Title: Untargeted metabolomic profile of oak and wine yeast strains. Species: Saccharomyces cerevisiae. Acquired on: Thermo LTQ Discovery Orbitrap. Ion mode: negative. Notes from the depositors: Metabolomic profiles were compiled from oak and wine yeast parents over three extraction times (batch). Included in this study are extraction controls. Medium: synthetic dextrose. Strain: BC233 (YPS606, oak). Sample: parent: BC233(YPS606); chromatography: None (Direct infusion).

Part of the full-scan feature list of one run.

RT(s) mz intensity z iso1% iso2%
36 216.005 3.2e4 - - -
37 204.914 7.3e5 - - -
37 244.906 2.3e5 - - -
37 103.040 1.8e5 - - -
37 100.986 1.2e5 - - -
37 288.896 7.9e4 - - -
37 60.993 4.6e4 - - -
37 178.964 3.6e4 - - -
37 327.302 3.4e4 - - -
37 276.980 3.2e4 - - -
37 57.035 2.6e4 - - -
37 310.878 1.5e5 - - -
37 192.904 4.7e4 - - -
37 162.961 4.1e4 - - -
37 312.894 3.1e4 - - -
37 292.892 2.6e4 - - -
38 171.139 3.1e4 - - -
38 269.249 2.5e4 - - -
39 214.976 7.8e4 - - -
39 257.052 4.4e4 - - -
39 198.955 4.2e4 - - -
39 323.190 3.0e4 - - -
39 486.017 4.9e4 - - -
40 317.660 2.5e4 - - -
40 699.853 3.9e4 - - -
41 250.145 3.1e4 - - -
